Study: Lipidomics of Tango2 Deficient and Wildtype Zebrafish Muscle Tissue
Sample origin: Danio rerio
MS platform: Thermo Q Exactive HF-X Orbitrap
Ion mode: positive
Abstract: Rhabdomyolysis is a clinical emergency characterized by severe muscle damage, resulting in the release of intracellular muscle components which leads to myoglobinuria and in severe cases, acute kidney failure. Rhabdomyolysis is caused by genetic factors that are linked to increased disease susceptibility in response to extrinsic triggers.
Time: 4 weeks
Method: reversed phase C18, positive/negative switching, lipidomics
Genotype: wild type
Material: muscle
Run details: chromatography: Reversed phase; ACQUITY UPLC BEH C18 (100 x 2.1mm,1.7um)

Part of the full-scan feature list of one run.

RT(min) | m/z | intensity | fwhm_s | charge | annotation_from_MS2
1.11 | 239.1060 | 1.5e8 | 4 | 1 |
1.21 | 593.2525 | 1.6e8 | 8 | 1 |
1.21 | 609.2264 | 1.4e8 | 8 | 1 |
1.23 | 417.3363 | 3.1e8 | 8 | 1 | C27H45O3+
1.23 | 399.3258 | 2.4e8 | 8 | 1 | C27H43O2+
1.23 | 475.3396 | 2.4e8 | 8 | 1 |
1.23 | 491.3135 | 1.6e8 | 6 | 1 |
1.43 | 425.1360 | 5.7e8 | 9 | 1 |
1.45 | 387.1801 | 2.0e8 | 8 | 1 |
1.80 | 516.3088 | 1.9e8 | 13 | 1 | LPC 18:4, C26H46NO7P [M+H]+
2.01 | 542.3244 | 4.6e8 | 14 | 1 | LPC 20:5, C28H48NO7P [M+H]+
2.06 | 518.3243 | 8.4e8 | 15 | 1 | LPC 18:3, C26H48NO7P [M+H]+
2.28 | 568.3398 | 2.0e9 | 13 | 1 | LPC 22:6, C30H50NO7P [M+H]+
2.28 | 606.2956 | 1.5e8 | 14 | 1 |
2.28 | 590.3217 | 1.3e8 | 15 | 1 |
2.37 | 494.3241 | 1.3e8 | 22 | 1 |
2.44 | 544.3400 | 2.4e8 | 16 | 1 | LPC 20:4, C28H50NO7P [M+H]+
2.53 | 520.3400 | 9.3e8 | 16 | 1 | LPC 18:2, C26H50NO7P [M+H]+
2.80 | 546.3559 | 1.2e8 | 17 | 1 | LPC 20:3, C28H52NO7P [M+H]+
2.83 | 570.3558 | 1.9e8 | 15 | 1 | LPC 22:5, C30H52NO7P [M+H]+
3.08 | 485.2901 | 1.3e8 | 15 | 1 |
3.10 | 523.2461 | 1.1e8 | 14 | 1 |
3.23 | 522.3557 | 1.1e9 | 16 | 1 | C26H53NO7P+
3.37 | 496.3398 | 1.2e9 | 16 | 1 | LPC 16:0, C24H50NO7P [M+H]+
3.39 | 581.2427 | 5.7e8 | 16 | 1 |
3.41 | 654.3317 | 2.4e8 | 16 | 1 |
3.43 | 637.3054 | 3.8e9 | 16 | 1 |
3.43 | 1290.6311 | 2.5e8 | 16 | 1 |
3.43 | 1273.6047 | 2.0e8 | 16 | 1 |
3.43 | 659.2870 | 1.1e8 | 20 | 1 |
3.45 | 1295.5862 | 1.0e8 | 15 | 1 |
3.52 | 529.3994 | 5.9e8 | 15 | 1 |
3.84 | 510.3560 | 2.9e8 | 18 | 1 |
3.98 | 621.3112 | 2.4e8 | 14 | 1 |
4.64 | 535.2705 | 1.0e8 | 11 | 1 |
4.69 | 524.3713 | 7.0e8 | 12 | 1 |
4.69 | 780.3169 | 2.3e8 | 11 | 1 |
4.69 | 1286.6550 | 1.3e8 | 11 | 1 |
4.91 | 637.3061 | 1.1e8 | 11 | 1 |
5.87 | 898.5965 | 6.6e8 | 8 | 1 |
6.28 | 722.3476 | 1.7e8 | 11 | 1 |
6.30 | 655.5660 | 9.9e7 | 11 | 1 | C43H75O4+
6.33 | 850.5957 | 2.7e8 | 11 | 1 |
6.37 | 681.5816 | 9.7e7 | 11 | 1 |
6.51 | 549.4094 | 1.7e8 | 8 | 1 |
6.55 | 363.2682 | 1.1e8 | 8 | 1 | C26H35O+
6.57 | 565.4041 | 1.4e9 | 8 | 1 | C40H53O2+
6.64 | 1034.4119 | 2.2e8 | 11 | 1 |
6.67 | 540.4261 | 3.1e8 | 8 | 1 | C31H58NO6+
6.80 | 774.5076 | 1.0e8 | 8 | 1 | C44H72NO8P [M+H]+
7.04 | 826.5965 | 1.1e8 | 10 | 1 |
7.13 | 852.6120 | 1.9e8 | 11 | 1 |
7.22 | 800.5233 | 3.4e8 | 8 | 1 | C46H74NO8P [M+H]+
7.31 | 385.2737 | 1.5e8 | 7 | 1 |
7.31 | 565.4039 | 1.4e8 | 16 | 1 | Canthaxanthin (Euglenanone), C40H52O2 [M+H]+
7.40 | 776.5224 | 2.0e9 | 9 | 1 | C44H74NO8P [M+H]+
7.40 | 344.3497 | 4.8e8 | 7 | 1 |
7.42 | 338.3414 | 1.7e9 | 8 | 1 |
7.42 | 675.6759 | 3.7e8 | 7 | 1 |
7.42 | 321.3150 | 1.4e8 | 8 | 1 | C22H41O+
7.42 | 1552.0385 | 9.8e7 | 5 | 1 |
7.47 | 976.4419 | 1.6e8 | 12 | 1 |
7.51 | 1288.5065 | 1.4e8 | 13 | 1 |
7.51 | 764.5225 | 9.7e7 | 7 | 1 | C43H75NO8P+
7.63 | 812.5226 | 2.5e8 | 7 | 1 |
7.65 | 826.5385 | 1.6e9 | 8 | 1 | C48H77NO8P+
7.76 | 814.5377 | 1.1e8 | 9 | 1 | C47H77NO8P+
7.81 | 1604.0702 | 2.0e8 | 7 | 1 |
7.83 | 802.5382 | 5.3e9 | 8 | 1 | PC 38:8, C46H76NO8P [M+H]+
7.83 | 824.5198 | 1.6e8 | 8 | 1 | C46H76NO8P [M+Na]+
7.90 | 726.5067 | 1.3e8 | 8 | 1 |
7.94 | 880.5123 | 6.2e8 | 16 | 1 |
7.94 | 695.5032 | 2.9e8 | 16 | 1 |
7.96 | 752.5224 | 3.1e8 | 16 | 1 | PC 34:5, C42H74NO8P [M+H]+
7.99 | 778.5383 | 6.7e9 | 8 | 1 | PC 36:6, C44H76NO8P [M+H]+
7.99 | 1556.0707 | 6.2e8 | 5 | 1 |
8.01 | 852.5540 | 4.0e9 | 8 | 1 |
8.01 | 1630.0866 | 4.2e8 | 7 | 1 |
8.01 | 1704.1016 | 1.0e8 | 5 | 1 |
8.07 | 760.4914 | 1.6e8 | 7 | 1 |
8.07 | 790.5380 | 1.4e8 | 8 | 1 | C45H77NO8P+
8.12 | 832.5477 | 1.7e8 | 7 | 1 |
8.14 | 568.4570 | 1.1e8 | 7 | 1 | C33H62NO6+
8.19 | 1606.0859 | 3.2e8 | 5 | 1 |
8.21 | 828.5541 | 9.4e9 | 9 | 1 | PC 40:9, C48H78NO8P [M+H]+
8.23 | 1656.1020 | 9.3e8 | 7 | 1 |
8.25 | 810.5073 | 4.5e8 | 7 | 1 |
8.25 | 1632.1021 | 2.2e8 | 7 | 1 |
8.27 | 804.5540 | 1.4e9 | 8 | 1 | PC 38:7, C46H78NO8P [M+H]+
8.27 | 766.5383 | 2.3e8 | 9 | - |
8.27 | 669.4877 | 1.5e8 | 8 | 1 |
8.30 | 752.5225 | 4.3e8 | 8 | 1 | C42H75NO8P+
8.30 | 808.5485 | 1.7e8 | 5 | 1 |
8.34 | 778.5384 | 1.6e9 | 7 | 1 | C44H76NO8P [M+H]+
8.34 | 866.5697 | 1.3e8 | 6 | 1 | C51H81NO8P+
8.36 | 1706.1178 | 1.7e8 | 6 | 1 |
8.36 | 894.6007 | 1.4e8 | 6 | 1 |
8.40 | 878.5699 | 9.7e9 | 8 | 1 |
8.40 | 1756.1334 | 7.3e8 | 7 | 1 |
8.43 | 728.5223 | 3.3e8 | 9 | 1 | C40H75NO8P+
8.45 | 1732.1332 | 1.9e8 | 7 | 1 |
8.47 | 854.5697 | 3.6e9 | 7 | 1 | C50H81NO8P+
8.47 | 786.5070 | 6.7e8 | 8 | 1 | C45H73NO8P+
8.47 | 645.4877 | 3.1e8 | 8 | 1 |
8.47 | 1709.1362 | 1.0e8 | 5 | 1 |
8.49 | 1658.1172 | 1.7e8 | 6 | 1 |
8.51 | 754.5382 | 2.0e9 | 10 | 1 |
8.51 | 858.5641 | 5.2e8 | 8 | 1 |
8.53 | 804.5540 | 6.9e9 | 8 | 1 | PC 38:7, C46H78NO8P [M+H]+
8.53 | 830.5692 | 9.9e8 | 6 | 1 |
8.53 | 1608.1017 | 5.0e8 | 6 | 1 |
8.53 | 1558.0859 | 2.9e8 | 6 | 1 |
8.53 | 1634.1149 | 1.3e8 | 8 | 1 |
8.58 | 597.4879 | 1.2e8 | 7 | 1 |
8.60 | 790.5383 | 2.4e8 | 7 | 1 | C45H77NO8P+
8.62 | 836.5230 | 3.1e9 | 6 | 1 |
8.62 | 766.5383 | 3.5e8 | 8 | 1 |
8.62 | 623.5035 | 1.8e8 | 8 | 1 |
8.64 | 695.5034 | 1.1e9 | 6 | 1 |
8.64 | 778.5386 | 9.9e8 | 9 | 1 | PC 36:6, C44H76NO8P [M+H]+
8.64 | 1672.0397 | 4.7e8 | 6 | 1 |
8.64 | 762.5435 | 1.6e8 | 6 | 1 | PC O-36:7, C44H76NO7P [M+H]+
8.64 | 794.5696 | 1.1e8 | 6 | 1 | C45H81NO8P+
8.69 | 854.5697 | 1.3e9 | 8 | 1 | C50H81NO8P+
8.69 | 1634.1170 | 1.7e8 | 8 | 1 |
8.69 | 1558.0863 | 1.6e8 | 6 | 1 |
8.69 | 1616.0696 | 1.3e8 | 6 | 1 |
8.71 | 780.5540 | 7.1e9 | 8 | 1 | C44H78NO8P [M+H]+
8.71 | 1560.1012 | 8.0e8 | 5 | 1 |
8.73 | 880.5851 | 1.2e9 | 9 | 1 |
8.73 | 1584.1016 | 4.7e8 | 7 | 1 |
8.73 | 812.5226 | 3.9e8 | 7 | 1 |
8.73 | 671.5034 | 1.5e8 | 7 | 1 |
8.75 | 1608.1025 | 1.1e8 | 10 | 1 |
8.77 | 804.5542 | 3.4e9 | 10 | 1 | C46H78NO8P [M+H]+
8.77 | 872.5803 | 3.9e8 | 6 | 1 |
8.77 | 788.5589 | 1.9e8 | 6 | 1 |
8.77 | 814.5751 | 1.0e8 | 6 | 1 |
8.79 | 766.5384 | 5.9e8 | 6 | 1 |
8.79 | 742.5383 | 4.2e8 | 8 | 1 | C41H77NO8P+
8.79 | 816.5536 | 3.1e8 | 6 | 1 |
8.79 | 762.5074 | 2.4e8 | 8 | 1 | C43H73NO8P+
8.79 | 599.5036 | 1.6e8 | 8 | 1 |
8.79 | 621.4879 | 1.3e8 | 6 | 1 |
8.81 | 856.5846 | 4.6e8 | 8 | 1 |
8.86 | 738.5430 | 1.1e8 | 6 | 1 | PC O-34:5, C42H76NO7P [M+H]+
8.88 | 1610.1176 | 2.5e8 | 11 | 1 |
8.90 | 830.5699 | 9.5e9 | 9 | 1 |
8.90 | 1660.1335 | 8.5e8 | 6 | 1 |
8.92 | 1584.1023 | 5.4e8 | 8 | 1 |
8.92 | 1636.1315 | 2.4e8 | 9 | 1 |
8.92 | 848.5795 | 1.0e8 | 9 | 1 |
8.94 | 754.5384 | 2.5e9 | 10 | 1 |
8.94 | 675.5437 | 3.1e8 | 9 | 1 | C37H76N2O6P+
8.94 | 1508.0685 | 1.4e8 | 7 | 1 |
8.96 | 1534.0868 | 1.6e8 | 7 | 1 |
8.96 | 836.5799 | 1.6e8 | 7 | - |
8.96 | 623.5035 | 1.5e8 | 9 | 1 |
8.96 | 1561.1058 | 1.4e8 | 10 | - |
8.98 | 838.5385 | 4.0e8 | 7 | 1 | C49H77NO8P+
8.98 | 860.5802 | 2.3e8 | 6 | 1 |
8.98 | 697.5192 | 1.4e8 | 7 | 1 |
8.98 | 810.5633 | 1.3e8 | 7 | 1 |
9.00 | 768.5540 | 8.3e8 | 14 | 1 |
9.00 | 649.5191 | 2.9e8 | 7 | 1 |
9.02 | 906.6010 | 1.2e9 | 6 | 1 |
9.02 | 820.5850 | 9.2e8 | 6 | 1 |
9.02 | 776.5590 | 1.9e8 | 7 | 1 | C45H79NO7P+
9.02 | 704.5225 | 1.2e8 | 14 | 1 | PC 30:1, C38H74NO8P [M+H]+
9.06 | 880.5855 | 2.0e9 | 6 | 1 |
9.06 | 804.5541 | 1.1e9 | 7 | 1 | PC 38:7, C46H78NO8P [M+H]+
9.10 | 856.5856 | 3.2e9 | 8 | 1 | PC 42:9, C50H82NO8P [M+H]+
9.13 | 730.5383 | 1.0e9 | 8 | 1 | PC 32:2, C40H76NO8P [M+H]+
9.13 | 836.5801 | 2.6e8 | 8 | 1 |
9.15 | 792.5540 | 2.2e9 | 8 | 1 | C45H79NO8P+
9.15 | 788.5230 | 1.1e9 | 8 | 1 | PE 40:8, C45H74NO8P [M+H]+
9.15 | 647.5036 | 4.7e8 | 8 | 1 |
9.15 | 1576.0370 | 1.3e8 | 5 | 1 |
9.17 | 1548.1036 | 1.2e8 | 12 | 1 |
9.19 | 756.5541 | 2.3e9 | 6 | 1 | PC 34:3, C42H78NO8P [M+H]+
9.19 | 818.5697 | 1.3e9 | 7 | 1 | C47H81NO8P+
9.19 | 832.5849 | 1.0e9 | 7 | 1 |
9.21 | 599.5037 | 1.3e8 | 6 | 1 |
9.21 | 1574.1175 | 1.0e8 | 12 | 1 |
9.21 | 824.5799 | 1.0e8 | 6 | 1 | C46H83NO9P+
9.23 | 874.5960 | 8.1e8 | 6 | 1 |
9.23 | 764.5591 | 5.5e8 | 7 | 1 | PC O-36:6, C44H78NO7P [M+H]+
9.23 | 1536.1023 | 2.5e8 | 14 | 1 |
9.23 | 864.5538 | 1.6e8 | 7 | 1 |
9.23 | 1598.1205 | 1.2e8 | 11 | 1 |
9.25 | 790.5745 | 4.4e8 | 10 | 1 | PC O-38:7, C46H80NO7P [M+H]+
9.25 | 625.5191 | 2.1e8 | 9 | 1 |
9.25 | 1544.1075 | 1.0e8 | 6 | 1 |
9.27 | 780.5543 | 8.4e9 | 7 | 1 | C44H78NO8P [M+H]+
9.27 | 1560.1023 | 1.2e9 | 7 | 1 |
9.27 | 1570.1239 | 1.3e8 | 7 | 1 |
9.29 | 1586.1179 | 7.8e8 | 7 | 1 |
9.29 | 838.5382 | 1.6e8 | 6 | 1 |
9.31 | 806.5698 | 4.7e9 | 9 | 1 | C46H81NO8P+
9.31 | 1612.1332 | 2.8e8 | 9 | 1 |
9.33 | 886.5960 | 5.0e8 | 6 | 1 |
9.33 | 1563.1188 | 4.6e8 | 11 | - |
9.33 | 882.6011 | 1.9e8 | 10 | 1 | C52H84NO8P [M+H]+
9.35 | 814.5386 | 2.4e8 | 6 | 1 |
9.37 | 850.5962 | 4.2e8 | 6 | 1 |
9.42 | 756.5543 | 8.5e9 | 7 | 1 |
9.42 | 1538.1179 | 1.5e9 | 9 | 1 |
9.42 | 1512.1026 | 1.3e9 | 7 | 1 |
9.42 | 721.5859 | 1.2e8 | 7 | 1 |
9.46 | 782.5697 | 6.6e9 | 14 | 1 |
9.46 | 1564.1319 | 8.1e8 | 11 | 1 |
9.48 | 908.6170 | 2.3e8 | 6 | 1 |
9.48 | 858.6012 | 1.6e8 | 9 | 1 |
9.50 | 718.5383 | 1.2e8 | 11 | 1 |
9.52 | 625.5193 | 4.5e8 | 6 | 1 | C41H69O4+
9.52 | 764.5231 | 2.2e8 | 7 | 1 | C43H75NO8P+
9.52 | 738.5076 | 2.2e8 | 6 | 1 | C41H73NO8P+
9.52 | 597.4882 | 1.2e8 | 6 | 1 | C39H65O4+
9.52 | 623.5038 | 1.2e8 | 7 | 1 |
9.54 | 822.6008 | 2.7e8 | 6 | 1 | C47H85NO8P+
9.54 | 778.5751 | 1.9e8 | 6 | 1 |
9.56 | 900.6119 | 1.6e9 | 6 | 1 |
9.56 | 794.5701 | 9.4e8 | 6 | 1 | C45H80NO8P [M+H]+
9.58 | 1600.1351 | 2.1e8 | 7 | 1 |
9.58 | 1706.1761 | 1.9e8 | 6 | 1 |
9.60 | 806.5700 | 1.1e10 | 10 | 1 | PC 38:6, C46H80NO8P [M+H]+
9.62 | 1612.1343 | 2.6e9 | 7 | 1 |
9.62 | 790.5751 | 2.9e8 | 11 | 1 | PC O-38:7, C46H80NO7P [M+H]+
9.64 | 1596.1390 | 1.7e8 | 7 | 1 |
9.66 | 1638.1495 | 2.0e9 | 7 | 1 |
9.66 | 1588.1340 | 4.3e8 | 16 | 1 |
9.66 | 1550.1196 | 1.3e8 | 20 | 1 |
9.68 | 832.5857 | 5.5e9 | 12 | 1 | C48H82NO8P [M+H]+
9.68 | 1664.1653 | 5.7e8 | 6 | 1 |
9.70 | 1576.1345 | 4.0e8 | 8 | 1 |
9.72 | 1602.1489 | 3.8e8 | 7 | 1 |
9.72 | 778.5751 | 2.3e8 | 7 | 1 |
9.72 | 1626.1510 | 1.2e8 | 7 | 1 |
9.72 | 866.5699 | 1.0e8 | 7 | 1 |
9.72 | 812.5795 | 1.0e8 | 7 | 1 | C45H83NO9P+
9.74 | 770.5701 | 2.5e9 | 7 | 1 | C43H81NO8P+
9.74 | 794.5698 | 1.1e9 | 7 | 1 | C45H80NO8P [M+H]+
9.74 | 858.6018 | 1.1e9 | 6 | 1 |
9.74 | 1565.1371 | 1.6e8 | 6 | - |
9.74 | 1541.1375 | 1.5e8 | 6 | 1 |
9.76 | 838.5959 | 3.2e8 | 6 | 1 |
9.76 | 780.5525 | 1.2e8 | 10 | 1 |
9.76 | 570.5476 | 9.7e7 | 6 | 1 |
9.78 | 718.5384 | 3.6e8 | 6 | 1 |
9.80 | 766.5747 | 1.3e9 | 6 | 1 | PC O-36:5, C44H80NO7P [M+H]+
9.80 | 792.5902 | 3.8e8 | 6 | 1 |
9.80 | 744.5541 | 3.6e8 | 11 | 1 | C41H78NO8P [M+H]+
9.80 | 796.5834 | 2.1e8 | 19 | - | C45H83NO8P+
9.82 | 706.5384 | 1.8e9 | 5 | 1 | C38H77NO8P+
9.82 | 876.6117 | 3.0e8 | 6 | 1 |
9.82 | 902.6269 | 1.4e8 | 6 | 1 |
9.84 | 764.5229 | 1.1e9 | 8 | 1 |
9.84 | 623.5036 | 6.3e8 | 8 | 1 |
9.84 | 651.5347 | 3.8e8 | 6 | 1 |
9.84 | 1528.0376 | 1.6e8 | 6 | 1 |
9.84 | 1438.0858 | 1.1e8 | 6 | 1 |
9.84 | 1488.1017 | 9.6e7 | 8 | 1 | C82H157N2O16P2+
9.86 | 790.5385 | 7.4e8 | 10 | 1 | C45H77NO8P+
9.86 | 649.5193 | 3.8e8 | 10 | 1 |
9.86 | 1554.0526 | 1.8e8 | 6 | 1 |
9.88 | 782.5698 | 2.3e9 | 8 | 1 |
9.88 | 733.5573 | 9.1e8 | 13 | 1 |
9.88 | 1514.1175 | 2.6e8 | 7 | 1 |
9.88 | 1590.1492 | 2.0e8 | 7 | 1 |
9.88 | 1464.1006 | 1.3e8 | 11 | 1 |
9.91 | 808.5853 | 2.3e9 | 10 | 1 |
9.91 | 1552.1342 | 3.1e8 | 9 | 1 |
9.91 | 1540.1331 | 2.7e8 | 9 | 1 |
9.91 | 1602.1502 | 2.4e8 | 7 | 1 |
9.91 | 1616.1641 | 1.2e8 | 7 | 1 |
9.93 | 820.5855 | 3.9e9 | 9 | 1 | C47H82NO8P [M+H]+
9.93 | 835.6018 | 2.6e8 | 22 | 1 |
9.93 | 1628.1652 | 2.2e8 | 6 | 1 |
9.93 | 1640.1650 | 1.9e8 | 6 | 1 |
9.93 | 1523.1609 | 1.7e8 | 6 | 1 |
9.93 | 1511.1545 | 9.7e7 | 6 | 1 |
9.95 | 703.5750 | 1.9e9 | 7 | 1 |
9.95 | 1435.1236 | 1.4e8 | 6 | 1 |
9.97 | 732.5541 | 2.0e9 | 13 | - |
9.97 | 738.6472 | 2.2e8 | 6 | 1 |
9.97 | 742.5751 | 1.6e8 | 6 | 1 | PC O-34:3, C42H80NO7P [M+H]+
9.97 | 1461.1395 | 1.1e8 | 7 | 1 |
9.97 | 797.5884 | 1.1e8 | 18 | - |
9.99 | 852.6119 | 9.8e8 | 5 | 1 |
9.99 | 1490.1182 | 3.7e8 | 6 | 1 |
9.99 | 790.5757 | 2.5e8 | 5 | 1 | C46H81NO7P+
10.01 | 836.5441 | 3.9e8 | 18 | 1 | PS 40:6, C46H78NO10P [M+H]+
10.01 | 846.6010 | 1.3e8 | 7 | 1 |
10.01 | 1610.1763 | 1.3e8 | 5 | 1 |
10.05 | 758.5700 | 9.0e9 | 9 | 1 |
10.05 | 1516.1342 | 2.2e9 | 7 | 1 |
10.05 | 1578.1503 | 3.7e8 | 11 | 1 |
10.07 | 1542.1496 | 1.6e9 | 7 | 1 |
10.07 | 1604.1673 | 1.5e8 | 9 | 1 |
10.09 | 784.5857 | 5.3e9 | 9 | 1 |
10.09 | 1568.1643 | 4.9e8 | 7 | 1 |
10.09 | 627.5350 | 4.3e8 | 7 | 1 |
10.13 | 1576.1706 | 3.2e8 | 6 | 1 |
10.13 | 1550.1555 | 2.3e8 | 6 | 1 |
10.13 | 740.5229 | 1.2e8 | 6 | 1 | C41H75NO8P+
10.15 | 792.5907 | 3.2e9 | 7 | 1 | PC O-38:6, C46H82NO7P [M+H]+
10.15 | 818.6063 | 5.1e8 | 7 | 1 | PC O-40:7, C48H84NO7P [M+H]+
10.15 | 766.5386 | 1.7e8 | 7 | 1 |
10.15 | 902.6275 | 1.6e8 | 6 | 1 |
10.15 | 1584.1770 | 1.6e8 | 5 | 1 |
10.15 | 860.6171 | 1.4e8 | 9 | 1 |
10.15 | 625.5193 | 1.0e8 | 7 | 1 | C41H69O4+
10.17 | 796.5853 | 4.6e8 | 7 | 1 | C45H83NO8P+
10.17 | 1600.1707 | 2.5e8 | 6 | 1 |
10.19 | 1554.1523 | 1.1e8 | 11 | 1 |
10.21 | 808.5857 | 4.7e9 | 9 | 1 |
10.21 | 1592.1652 | 3.1e8 | 11 | 1 |
10.21 | 1616.1672 | 2.8e8 | 6 | 1 |
10.21 | 717.5910 | 2.6e8 | 6 | 1 | SM 35:1;O2, C40H81N2O6P [M+H]+
10.21 | 846.6008 | 1.7e8 | 6 | 1 |
10.21 | 1566.1499 | 1.7e8 | 12 | 1 |
10.21 | 1642.1821 | 1.5e8 | 7 | 1 |
10.23 | 834.6013 | 1.6e9 | 8 | 1 | PC 40:6, C48H84NO8P [M+H]+
10.23 | 741.5910 | 5.2e8 | 6 | 1 |
10.23 | 603.5351 | 1.0e8 | 7 | 1 |
10.27 | 748.5281 | 6.4e8 | 7 | 1 |
10.27 | 705.5910 | 2.7e8 | 7 | 1 | C39H82N2O6P+
10.27 | 1504.1344 | 2.1e8 | 7 | 1 |
10.29 | 720.5542 | 1.1e9 | 7 | 1 | C39H79NO8P+
10.29 | 753.6138 | 3.5e8 | 7 | 1 |
10.29 | 774.5442 | 3.3e8 | 9 | 1 | C45H77NO7P+
10.29 | 778.5387 | 3.2e8 | 7 | 1 |
10.29 | 637.5196 | 1.8e8 | 7 | 1 |
10.31 | 1530.1496 | 3.2e8 | 8 | 1 |
10.31 | 742.5391 | 1.6e8 | 7 | 1 | C41H77NO8P+
10.31 | 601.5195 | 1.1e8 | 7 | 1 | C39H69O4+
10.31 | 716.5234 | 1.0e8 | 6 | 1 | C39H75NO8P+
10.33 | 772.5859 | 3.9e9 | 6 | 1 | C43H83NO8P+
10.33 | 746.5701 | 2.7e9 | 7 | 1 |
10.33 | 1518.1512 | 3.3e8 | 5 | 1 |
10.33 | 1556.1663 | 3.2e8 | 6 | 1 |
10.33 | 1544.1657 | 2.1e8 | 6 | 1 |
10.33 | 1492.1361 | 2.0e8 | 6 | 1 |
10.37 | 766.5389 | 9.0e8 | 6 | 1 | C43H77NO8P+
10.37 | 814.5955 | 2.1e8 | 6 | 1 |
10.37 | 717.5911 | 1.8e8 | 6 | - | SM 35:1;O2, C40H81N2O6P [M+H]+
10.37 | 692.5592 | 1.1e8 | 6 | 1 | PC O-30:0, C38H78NO7P [M+H]+
10.39 | 806.6066 | 8.7e8 | 6 | 1 | C47H84NO7P [M+H]+
10.39 | 768.5901 | 6.1e8 | 6 | 1 | PC O-36:4, C44H82NO7P [M+H]+
10.39 | 794.6061 | 5.4e8 | 5 | 1 | PC O-38:5, C46H84NO7P [M+H]+
10.39 | 625.5195 | 5.1e8 | 6 | 1 |
10.39 | 840.6116 | 3.0e8 | 6 | 1 |
10.39 | 718.5727 | 1.4e8 | 7 | 1 |
10.39 | 1532.0685 | 1.2e8 | 5 | 1 |
10.39 | 750.5433 | 1.1e8 | 7 | 1 | C43H77NO7P+
10.39 | 848.6172 | 1.1e8 | 6 | 1 | C49H87NO8P+
10.41 | 860.6171 | 1.3e9 | 6 | 1 |
10.43 | 1694.2124 | 1.5e8 | 6 | 1 |
10.43 | 1618.1823 | 1.1e8 | 7 | 1 |
10.45 | 834.6017 | 1.0e10 | 8 | 1 | C48H85NO8P+
10.45 | 1668.1972 | 1.1e9 | 6 | 1 |
10.45 | 1606.1821 | 4.2e8 | 6 | 1 |
10.45 | 1581.1705 | 1.6e8 | 7 | 1 |
10.47 | 1644.1972 | 1.8e8 | 6 | 1 |
10.47 | 818.6068 | 1.4e8 | 8 | 1 | PC O-40:7, C48H84NO7P [M+H]+
10.47 | 1656.1989 | 1.2e8 | 6 | 1 |
10.49 | 822.6015 | 5.6e8 | 13 | 1 | C47H85NO8P+
10.51 | 601.5196 | 1.6e8 | 6 | 1 | C39H69O4+
10.51 | 1568.1676 | 1.4e8 | 7 | 1 |
10.53 | 862.6323 | 8.5e8 | 7 | 1 | PC 42:6, C50H88NO8P [M+H]+
10.53 | 798.6015 | 5.7e8 | 11 | 1 | C45H85NO8P+
10.53 | 762.5442 | 3.8e8 | 7 | 1 | C44H77NO7P+
10.53 | 742.5391 | 2.0e8 | 6 | 1 | C41H77NO8P+
10.53 | 750.5438 | 1.6e8 | 6 | 1 |
10.53 | 724.5284 | 1.1e8 | 6 | 1 | C41H75NO7P+
10.55 | 806.6068 | 7.0e8 | 6 | 1 | C47H85NO7P+
10.57 | 663.4543 | 1.4e9 | 6 | 1 |
10.57 | 744.5907 | 4.8e8 | 6 | 1 |
10.57 | 607.3917 | 3.2e8 | 6 | 1 |
10.57 | 770.6062 | 1.6e8 | 6 | 1 |
10.57 | 551.3291 | 1.4e8 | 6 | 1 |
10.57 | 792.5916 | 1.3e8 | 7 | 1 |
10.57 | 495.2662 | 1.2e8 | 5 | 1 |
10.57 | 1342.9296 | 9.9e7 | 5 | 1 |
10.59 | 828.6122 | 1.1e9 | 6 | 1 |
10.59 | 824.6105 | 1.2e8 | 12 | 1 |
10.61 | 854.6278 | 1.5e9 | 6 | 1 |
10.61 | 794.6063 | 2.9e8 | 7 | 1 | PC O-38:5, C46H84NO7P [M+H]+
10.61 | 1614.2079 | 1.6e8 | 5 | 1 |
10.61 | 1588.1939 | 1.5e8 | 5 | 1 |
10.66 | 734.5700 | 4.2e9 | 7 | 1 |
10.68 | 1494.1496 | 1.9e9 | 7 | 1 |
10.68 | 792.5543 | 1.1e9 | 10 | 1 |
10.68 | 1468.1339 | 4.9e8 | 6 | 1 |
10.68 | 651.5351 | 4.8e8 | 11 | 1 |
10.68 | 1526.1156 | 1.4e8 | 6 | 1 |
10.70 | 1552.1334 | 3.7e8 | 8 | 1 |
10.70 | 1584.1017 | 2.2e8 | 6 | 1 |
10.70 | 1570.1816 | 1.8e8 | 9 | 1 |
10.72 | 1520.1658 | 3.1e9 | 9 | 1 |
